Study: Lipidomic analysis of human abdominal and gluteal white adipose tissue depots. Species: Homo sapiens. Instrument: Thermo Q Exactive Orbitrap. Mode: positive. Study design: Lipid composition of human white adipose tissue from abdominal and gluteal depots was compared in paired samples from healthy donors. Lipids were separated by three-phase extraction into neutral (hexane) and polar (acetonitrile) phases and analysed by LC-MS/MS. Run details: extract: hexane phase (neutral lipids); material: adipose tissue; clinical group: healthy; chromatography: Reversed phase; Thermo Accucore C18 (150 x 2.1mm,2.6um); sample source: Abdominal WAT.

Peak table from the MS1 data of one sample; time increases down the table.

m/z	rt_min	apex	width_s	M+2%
841.7307	22.28	9.4e5	13	-
794.7242	22.28	7.3e5	52	-
899.7871	22.28	6.1e5	29	-
924.8414	22.28	5.0e5	29	-
766.6576	22.28	3.7e5	21	-
589.5552	22.28	3.6e5	18	-
327.0085	22.28	3.6e5	29	-
792.7098	22.28	3.5e5	23	-
640.4641	22.28	3.4e5	47	-
251.0473	22.28	3.3e5	21	-
300.2900	22.28	2.9e5	21	-
636.5565	22.28	2.7e5	31	-
937.7433	22.33	1.3e6	16	-
563.5047	22.33	9.6e5	16	-
840.7566	22.33	4.2e5	26	-
496.4219	22.33	3.9e5	637	-
419.2478	22.33	3.1e5	31	-
452.3956	22.33	3.0e5	47	-
970.8822	22.37	1.2e6	18	52
865.8759	22.37	7.6e5	16	-
993.7669	22.37	4.2e5	13	-
768.7085	22.37	3.5e5	31	-
399.2514	22.37	2.4e5	26	-
820.7770	22.41	1.5e6	16	-
537.5248	22.41	1.2e6	21	-
935.8616	22.41	8.0e5	26	-
898.8229	22.41	8.0e5	31	-
596.4383	22.41	6.0e5	102	-
664.4584	22.41	4.5e5	26	-
875.8292	22.41	4.2e5	18	-
680.4812	22.41	3.7e5	37	-
286.2382	22.41	3.4e5	29	-
355.2848	22.41	3.2e5	37	-
305.3038	22.41	2.8e5	21	-
738.6234	22.41	2.5e5	21	-
698.2563	22.41	2.3e5	16	-
822.7920	22.46	1.4e6	16	-
509.4943	22.46	8.0e5	23	-
765.7344	22.46	5.6e5	10	-
371.3163	22.46	4.9e5	39	-
313.1439	22.46	4.6e5	21	-
291.2534	22.46	2.2e5	23	-
464.3592	22.50	4.5e5	241	-
752.6414	22.54	3.2e5	23	-
474.3071	22.59	4.6e5	47	-
654.5672	22.59	2.5e5	39	-
284.3315	22.63	3.9e5	121	-
976.8866	22.67	1.2e6	18	-
339.2898	22.67	5.6e5	708	-
684.4904	22.67	4.3e5	188	-
309.2275	22.72	3.0e5	84	-
879.6564	22.81	1.4e6	13	-
601.5196	22.85	3.8e5	16	-
341.3054	22.85	3.0e5	71	-
581.5428	22.89	9.6e5	32	-
950.8734	22.89	7.9e5	13	-
971.8853	22.94	1.1e6	42	-
327.3818	22.94	3.7e5	60	-
941.7281	22.98	7.0e5	13	-
549.4886	22.98	4.8e5	13	-
589.5562	23.02	8.2e5	37	-
796.7748	23.02	7.5e5	13	-
1126.9955	23.02	5.8e5	37	-
526.4325	23.02	5.7e5	653	-
1019.7452	23.02	5.1e5	21	-
968.7470	23.02	4.6e5	18	-
795.7277	23.02	4.2e5	333	-
865.7661	23.02	3.6e5	21	-
845.7989	23.07	1.3e6	13	-
575.5041	23.07	5.2e5	21	-
362.2260	23.07	4.2e5	185	-
943.8470	23.07	3.0e5	18	-
378.2492	23.11	4.8e5	217	-
544.4585	23.11	3.9e5	604	-
263.2373	23.11	2.7e5	13	-
853.9158	23.16	9.1e5	16	-
991.7920	23.16	6.0e5	16	-
638.5731	23.16	6.0e5	656	-
313.2741	23.16	4.9e5	596	-
942.7356	23.16	4.7e5	24	-
924.8552	23.16	4.4e5	18	-
291.2535	23.16	3.2e5	575	-
259.1540	23.16	3.0e5	32	-
871.8139	23.16	2.9e5	13	-
895.7726	23.20	1.3e6	16	-
1153.0118	23.20	6.5e5	26	-
942.8483	23.20	6.0e5	24	-
993.7309	23.20	6.0e5	13	-
846.7990	23.20	5.9e5	24	-
915.7168	23.20	5.5e5	13	-
939.7740	23.20	4.8e5	29	-
619.5670	23.20	4.0e5	29	-
813.7334	23.20	3.9e5	13	-
610.5418	23.20	3.6e5	609	-
891.7853	23.20	3.5e5	24	-
399.2515	23.20	3.2e5	580	-
834.7568	23.20	2.2e5	333	-
312.3263	23.20	2.0e5	29	-
874.8244	23.24	1.3e6	16	-
724.6091	23.24	2.5e5	16	-
611.1860	23.24	2.2e5	42	-
961.8175	23.24	2.0e5	10	-
591.5718	23.29	1.3e6	16	-
565.5206	23.29	8.4e5	16	-
797.7437	23.29	7.8e5	212	-
980.8129	23.29	6.6e5	16	-
949.8204	23.29	6.2e5	21	-
887.7495	23.29	5.8e5	10	-
438.3798	23.29	5.8e5	614	-
926.8150	23.29	4.1e5	42	-
780.7821	23.29	4.1e5	10	-
1009.8976	23.29	4.0e5	24	-
640.4638	23.29	3.6e5	179	-
1032.8266	23.29	3.5e5	10	-
419.2479	23.29	3.5e5	580	-
909.7498	23.29	3.5e5	10	-
523.4734	23.29	3.4e5	42	-
829.7261	23.29	3.2e5	40	-
636.5574	23.29	2.5e5	402	-
584.4743	23.29	2.3e5	569	-
550.4914	23.29	2.0e5	10	-
597.4412	23.29	2.0e5	58	-
710.5947	23.29	1.5e5	32	-
593.5510	23.33	8.4e5	21	-
794.7245	23.33	8.1e5	367	-
823.7959	23.33	5.0e5	16	-
424.3640	23.33	4.1e5	42	-
517.4306	23.33	4.1e5	583	-
300.2902	23.33	3.1e5	585	-
408.3693	23.33	3.0e5	567	-
1100.9794	23.33	3.0e5	18	-
453.3263	23.33	2.7e5	572	-
856.7462	23.33	2.7e5	32	-
965.7767	23.37	1.3e6	16	16
591.5362	23.37	8.3e5	16	-
474.3073	23.37	4.0e5	580	-
893.9545	23.37	3.7e5	10	-
563.5049	23.37	2.8e5	10	-
420.8858	23.37	2.6e5	32	-
827.7102	23.37	1.9e5	32	-
270.9780	23.37	1.5e5	26	-
1010.9120	23.42	1.4e6	21	36
796.7401	23.42	1.3e6	222	-
768.7084	23.42	4.2e5	309	-
955.7486	23.42	3.6e5	16	-
982.7697	23.42	3.1e5	13	-
798.7466	23.42	2.6e5	152	-
945.8227	23.42	2.5e5	11	-
600.4691	23.42	2.2e5	561	-
586.5421	23.42	1.8e5	18	-
565.5556	23.46	1.2e6	21	-
447.2792	23.46	4.8e5	637	-
855.7768	23.46	3.6e5	11	-
659.5978	23.46	2.5e5	18	-
728.5172	23.46	2.4e5	157	-
551.5405	23.46	2.3e5	29	-
658.5110	23.46	2.2e5	564	-
285.2427	23.46	2.2e5	53	-
251.0004	23.46	1.6e5	26	-
1133.9674	23.51	2.9e5	53	-
420.3329	23.51	2.6e5	222	-
313.3661	23.51	2.0e5	26	-
793.7638	23.55	1.2e6	13	-
538.5283	23.55	1.1e6	29	-
631.5669	23.55	9.6e5	13	-
847.7600	23.55	6.0e5	309	-
1004.9151	23.55	5.8e5	21	-
933.0191	23.55	5.6e5	18	-
488.3958	23.55	5.2e5	630	-
584.5260	23.55	2.9e5	45	-
740.6762	23.55	1.9e5	21	-
767.6977	23.55	1.7e5	16	-
739.6279	23.55	1.5e5	21	-
772.2781	23.55	1.4e5	13	-
1073.7911	23.59	8.2e5	18	-
1022.7927	23.59	6.8e5	21	-
368.4257	23.59	3.8e5	212	-
618.3496	23.59	3.3e5	575	-
639.5767	23.59	2.7e5	580	-
1063.7723	23.59	2.7e5	16	-
998.7820	23.59	2.6e5	34	-
1076.9779	23.59	2.6e5	48	-
1036.9259	23.59	2.1e5	29	-
577.5567	23.59	1.9e5	16	-
932.9917	23.64	1.4e6	18	-
995.7823	23.64	8.3e5	18	-
1141.7902	23.64	5.9e5	18	-
1181.0437	23.64	4.9e5	42	-
1038.9824	23.64	2.0e5	16	-
372.3197	23.64	1.8e5	32	-
488.8731	23.64	1.8e5	29	-
273.1852	23.64	1.4e5	24	-
838.7854	23.68	5.1e5	104	-
902.8547	23.68	3.0e5	26	-
1159.9816	23.68	2.4e5	42	-
313.0974	23.68	1.8e5	24	-
333.3002	23.68	1.3e5	16	-
1155.0278	23.73	1.3e6	37	-
1129.0127	23.73	1.0e6	53	-
516.4272	23.73	9.2e5	593	-
977.8507	23.73	8.9e5	11	-
1102.9963	23.73	7.2e5	37	-
943.8873	23.73	6.4e5	24	-
362.9267	23.73	6.2e5	37	-
966.8860	23.73	4.9e5	26	-
968.8998	23.73	4.3e5	10	-
613.5608	23.73	3.9e5	593	-
634.8774	23.73	2.9e5	16	-
919.8116	23.73	2.8e5	11	-
344.2283	23.73	1.4e5	24	-
353.2689	23.73	1.2e5	26	-
998.9116	23.77	1.3e6	18	-
395.3643	23.77	1.0e6	659	-
856.7818	23.77	2.4e5	10	-
283.1754	23.77	1.9e5	29	-
570.4584	23.81	4.2e5	582	-
997.7835	23.81	4.2e5	37	-
1105.7374	23.81	3.3e5	16	-
863.7911	23.81	3.0e5	288	-
980.9152	23.81	2.2e5	16	-
674.4125	23.81	2.0e5	559	-
611.5444	23.81	2.0e5	34	-
312.3267	23.81	1.7e5	21	-
263.2375	23.81	1.5e5	556	-
911.8578	23.86	7.3e5	11	-
911.8986	23.86	2.5e5	13	-
794.7956	23.86	2.3e5	11	-
1047.7811	23.90	1.3e6	18	29
906.7036	23.90	1.2e6	16	-
969.7642	23.90	1.2e6	21	42
1115.7694	23.90	6.4e5	21	-
1104.0000	23.90	5.1e5	34	-
907.0500	23.90	5.0e5	11	-
905.9855	23.90	3.3e5	13	-
396.3676	23.90	3.2e5	580	-
1037.7517	23.90	3.0e5	21	-
1183.7565	23.90	2.0e5	16	-
388.2547	23.90	1.9e5	47	-
502.3749	23.90	1.3e5	16	-
572.4899	23.90	1.3e5	11	-
1156.0303	23.94	1.0e6	40	-
978.9078	23.94	9.7e5	21	-
996.7804	23.94	8.8e5	37	-
483.4096	23.94	1.9e5	546	-
268.2123	23.94	1.9e5	546	-
867.7796	23.99	1.0e6	13	-
336.3114	23.99	1.4e5	50	-
873.8283	24.03	7.7e5	19	-
530.4062	24.03	1.4e5	29	-
917.8730	24.08	1.2e6	21	-
837.7748	24.08	2.9e5	275	-
967.8090	24.08	2.7e5	27	-
768.7818	24.08	2.3e5	11	-
1143.0268	24.08	2.0e5	29	-
1160.9872	24.08	1.9e5	11	-
793.7110	24.08	1.7e5	86	-
880.9066	24.12	1.4e6	16	-
870.7590	24.12	2.1e5	32	-
252.1892	24.12	1.8e5	540	-
681.4848	24.12	1.6e5	519	-
943.7479	24.17	6.3e5	13	40
551.5048	24.17	6.3e5	24	-
977.8516	24.17	6.0e5	24	-
1021.7645	24.17	5.3e5	13	-
924.8064	24.17	4.6e5	21	-
952.8907	24.17	4.4e5	16	-
1089.7522	24.17	3.6e5	13	-
640.5873	24.17	1.7e5	535	-
376.2699	24.17	1.3e5	16	-
1017.8824	24.21	5.0e5	19	-
923.8056	24.21	4.5e5	21	-
766.6934	24.21	2.5e5	330	-
968.8107	24.21	1.9e5	16	-
269.2478	24.21	1.7e5	24	-
686.2030	24.21	1.7e5	546	-
710.5937	24.21	1.3e5	29	-
841.7635	24.25	4.8e5	19	-
1067.0119	24.25	3.5e5	27	-
1117.0110	24.25	1.8e5	21	-
342.3737	24.25	1.8e5	525	-
1038.9406	24.25	1.7e5	19	-
847.8127	24.30	1.4e6	16	27
942.8860	24.30	1.2e6	32	-
1183.0594	24.30	5.8e5	37	-
915.7782	24.30	5.1e5	13	-
950.8999	24.30	4.8e5	32	-
890.8189	24.30	4.0e5	230	-
512.4169	24.30	3.7e5	585	-
937.7802	24.30	3.6e5	11	-
283.2637	24.30	3.4e5	588	-
792.7092	24.30	2.6e5	352	-
818.7248	24.30	2.6e5	290	-
563.5408	24.30	1.8e5	11	-
586.5422	24.30	1.7e5	511	-
782.7240	24.30	1.5e5	19	-
851.8266	24.30	1.5e5	11	-
941.7948	24.34	1.0e6	16	31
968.9019	24.34	6.3e5	16	-
993.8083	24.34	3.4e5	11	-
593.5508	24.34	1.9e5	11	-
973.8520	24.34	1.6e5	19	-
385.1789	24.34	1.4e5	246	-
772.2748	24.34	1.4e5	514	-
897.7871	24.39	1.4e6	13	-
947.8415	24.39	2.6e5	32	-
1068.0145	24.39	2.1e5	19	-
878.8555	24.43	1.5e6	16	-
1157.0425	24.43	1.2e6	34	-
312.3630	24.43	5.7e5	583	-
877.8413	24.43	2.6e5	19	-
685.2049	24.43	2.5e5	569	-
884.8130	24.43	2.4e5	11	-
350.3271	24.43	2.0e5	572	-
1188.0159	24.43	1.9e5	37	-
740.6770	24.43	1.3e5	27	-
592.5407	24.43	1.2e5	19	-
1161.9993	24.48	5.5e5	29	34
1040.9977	24.48	2.9e5	37	-
702.8650	24.48	2.7e5	165	-
312.2536	24.48	1.7e5	45	-
637.3060	24.48	1.7e5	58	-
770.8515	24.48	1.6e5	144	-
819.7290	24.48	1.5e5	45	-
545.4618	24.48	1.4e5	525	-
726.6248	24.48	1.2e5	29	-
1033.8390	24.52	9.6e5	16	-
1105.0084	24.52	3.9e5	48	-
1032.9546	24.52	2.7e5	13	-
962.0311	24.52	2.3e5	16	-
860.7716	24.52	2.2e5	270	-
811.7594	24.52	1.7e5	208	-
960.7944	24.56	9.1e5	21	25
821.7967	24.56	6.7e5	13	-
904.8718	24.56	6.2e5	16	-
960.8169	24.56	5.7e5	21	-
960.9779	24.56	5.5e5	21	-
960.7656	24.56	3.8e5	13	-
661.6135	24.56	3.5e5	24	-
1023.8114	24.56	3.0e5	13	-
1050.8263	24.56	2.2e5	16	-
1109.9659	24.56	1.8e5	24	-
553.4151	24.56	1.5e5	21	-
425.3658	24.56	1.1e5	35	-
1007.8401	24.61	1.0e6	13	35
859.7560	24.61	4.6e5	16	-
865.8062	24.61	2.6e5	103	-
1059.8554	24.61	2.2e5	11	-
573.8512	24.61	1.4e5	16	-
970.9166	24.65	1.1e6	19	-
949.8562	24.65	5.1e5	24	-
921.8270	24.65	5.0e5	19	-
1135.9806	24.65	3.7e5	37	-
866.8157	24.65	3.3e5	67	-
975.8713	24.65	3.0e5	13	-
1026.9406	24.65	2.7e5	21	-
808.7408	24.65	1.9e5	322	-
601.5214	24.65	1.4e5	19	-
852.8403	24.70	8.3e5	13	-
313.3663	24.70	1.5e5	485	-
285.2429	24.70	1.5e5	498	-
439.1513	24.70	1.4e5	152	-
365.1061	24.70	1.4e5	180	-
1131.0257	24.74	8.0e5	59	-
612.5575	24.74	7.6e5	612	-
862.7876	24.74	4.4e5	304	-
883.8102	24.74	3.4e5	21	-
1007.8249	24.79	1.2e6	11	-
997.7980	24.79	3.7e5	13	-
1075.8085	24.79	3.2e5	13	-
1024.8171	24.79	3.1e5	27	-
1006.9394	24.79	2.8e5	13	-
571.4623	24.79	1.8e5	24	-
999.8023	24.79	1.8e5	13	-
605.5519	24.83	4.8e5	16	-
633.5824	24.83	4.1e5	16	-
635.5980	24.83	2.5e5	16	-
585.5297	24.83	1.3e5	35	-
767.6608	24.83	1.3e5	33	-
371.1633	24.88	3.4e5	254	-
867.8216	24.88	2.0e5	62	-
1038.9387	24.88	1.8e5	19	-
895.8110	24.92	1.0e6	16	-
357.1476	24.92	4.2e5	246	-
888.7633	24.92	1.2e5	37	-
1171.0574	24.97	2.2e5	11	-
383.2048	25.01	1.3e6	179	-
1040.9599	25.01	4.3e5	19	-
995.8412	25.01	4.2e5	16	-
1004.9511	25.01	1.6e5	13	-
1190.0297	25.01	1.6e5	28	-
898.7368	25.01	1.3e5	43	-
1005.8841	25.06	7.6e5	14	35
1069.0277	25.06	4.6e5	16	-
1185.0767	25.06	2.9e5	52	-
1091.0109	25.06	2.2e5	14	-
857.7963	25.06	1.9e5	11	-
1035.8730	25.06	1.7e5	11	-
437.3466	25.06	1.6e5	201	-
611.5458	25.06	1.4e5	503	-
425.1352	25.10	1.9e5	189	-
